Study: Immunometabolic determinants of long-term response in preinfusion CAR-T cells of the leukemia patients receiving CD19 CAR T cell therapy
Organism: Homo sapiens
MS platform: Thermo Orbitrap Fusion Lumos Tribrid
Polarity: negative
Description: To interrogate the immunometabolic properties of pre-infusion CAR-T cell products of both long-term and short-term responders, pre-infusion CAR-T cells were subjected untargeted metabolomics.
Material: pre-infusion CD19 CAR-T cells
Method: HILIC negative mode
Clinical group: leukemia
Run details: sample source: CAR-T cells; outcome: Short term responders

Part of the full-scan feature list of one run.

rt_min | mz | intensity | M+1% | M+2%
9.13 | 325.035 | 1.3e5 | - | -
9.13 | 259.971 | 1.2e5 | - | -
9.13 | 98.974 | 6.6e4 | - | -
9.13 | 195.059 | 5.3e4 | - | -
9.14 | 179.038 | 1.2e5 | - | -
9.14 | 194.938 | 8.5e4 | - | -
9.14 | 379.930 | 5.2e4 | - | -
9.14 | 360.035 | 3.6e4 | - | -
9.14 | 477.907 | 2.9e4 | - | -
9.15 | 116.025 | 1.9e5 | - | -
9.15 | 289.033 | 6.1e4 | - | -
9.15 | 184.986 | 6.0e4 | - | -
9.15 | 196.977 | 3.5e4 | - | -
9.15 | 455.925 | 2.9e4 | - | -
9.16 | 202.093 | 1.9e5 | - | -
9.16 | 145.098 | 1.1e5 | - | -
9.16 | 246.950 | 6.2e4 | - | -
9.16 | 628.057 | 6.1e4 | - | -
9.16 | 222.015 | 4.5e4 | - | -
9.16 | 88.048 | 4.4e4 | - | -
9.16 | 396.854 | 2.8e4 | - | -
9.17 | 237.989 | 1.5e5 | - | -
9.17 | 357.948 | 6.7e4 | - | -
9.17 | 218.031 | 4.0e4 | - | -
9.17 | 726.033 | 3.0e4 | - | -
9.18 | 131.035 | 6.6e4 | - | -
9.18 | 467.035 | 5.5e4 | - | -
9.18 | 480.183 | 3.0e4 | - | -
9.19 | 202.058 | 1.4e5 | - | -
9.19 | 195.035 | 1.1e5 | - | -
9.19 | 565.012 | 4.8e4 | - | -
9.20 | 88.004 | 2.3e5 | - | -
9.20 | 265.929 | 1.2e5 | - | -
9.20 | 195.037 | 8.9e4 | - | -
9.20 | 357.000 | 4.9e4 | - | -
9.20 | 115.031 | 3.5e4 | - | -
9.20 | 306.945 | 2.7e4 | - | -
9.21 | 119.017 | 2.5e5 | - | -
9.21 | 252.924 | 1.3e5 | - | -
9.21 | 613.140 | 1.2e5 | 24 | -
9.21 | 131.083 | 9.7e4 | - | -
9.21 | 156.998 | 4.3e4 | - | -
9.21 | 202.114 | 3.2e4 | - | -
9.22 | 96.976 | 5.7e4 | - | -
9.22 | 136.991 | 3.1e4 | - | -
9.23 | 198.984 | 2.4e5 | - | -
9.23 | 320.062 | 2.4e5 | 12 | -
9.23 | 302.052 | 1.5e5 | 12 | -
9.23 | 337.083 | 1.0e5 | - | -
9.23 | 240.051 | 4.3e4 | - | -
9.24 | 204.014 | 4.5e4 | - | -
9.24 | 427.025 | 3.4e4 | - | -
9.25 | 112.937 | 1.8e5 | - | -
9.25 | 96.972 | 1.6e5 | - | -
9.25 | 195.062 | 2.6e4 | - | -
9.26 | 91.030 | 1.5e5 | - | -
9.26 | 129.056 | 1.5e5 | - | -
9.26 | 168.043 | 1.4e5 | - | -
9.26 | 280.036 | 1.1e5 | - | -
9.26 | 196.976 | 6.9e4 | - | -
9.27 | 426.023 | 2.3e5 | - | -
9.27 | 195.053 | 1.3e5 | - | -
9.27 | 78.960 | 1.1e5 | - | -
9.27 | 176.943 | 5.5e4 | - | -
9.28 | 275.089 | 9.4e4 | - | -
9.28 | 355.088 | 3.9e4 | - | -
9.29 | 98.956 | 1.6e5 | - | -
9.29 | 116.025 | 2.0e5 | - | -
9.30 | 124.122 | 2.2e5 | - | -
9.30 | 201.684 | 5.3e4 | - | -
9.30 | 587.030 | 5.0e4 | - | -
9.31 | 242.080 | 1.4e5 | - | -
9.31 | 294.994 | 6.0e4 | - | -
9.31 | 272.914 | 3.4e4 | - | -
9.32 | 216.909 | 1.5e5 | - | -
9.32 | 254.904 | 1.3e5 | - | -
9.32 | 455.072 | 1.3e5 | - | -
9.32 | 97.960 | 9.2e4 | - | -
9.32 | 265.919 | 9.1e4 | - | -
9.32 | 252.943 | 8.3e4 | - | -
9.32 | 299.019 | 8.1e4 | - | -
9.32 | 314.896 | 6.6e4 | - | -
9.32 | 293.013 | 4.4e4 | - | -
9.32 | 196.933 | 3.9e4 | - | -
9.32 | 336.868 | 3.0e4 | - | -
9.32 | 117.929 | 2.9e4 | - | -
9.32 | 236.894 | 2.8e4 | - | -
9.32 | 685.007 | 2.7e4 | - | -
9.33 | 79.957 | 1.5e5 | - | -
9.33 | 336.878 | 9.1e4 | - | -
9.33 | 238.901 | 8.8e4 | - | -
9.33 | 196.924 | 7.6e4 | - | -
9.33 | 200.945 | 4.2e4 | - | -
9.33 | 288.987 | 2.7e4 | - | -
9.33 | 175.937 | 2.6e4 | - | -
9.34 | 124.122 | 2.1e5 | - | -
9.34 | 178.963 | 4.2e4 | - | -
9.35 | 117.019 | 1.8e5 | - | -
9.36 | 354.062 | 1.1e5 | - | -
9.36 | 358.860 | 3.4e4 | - | -
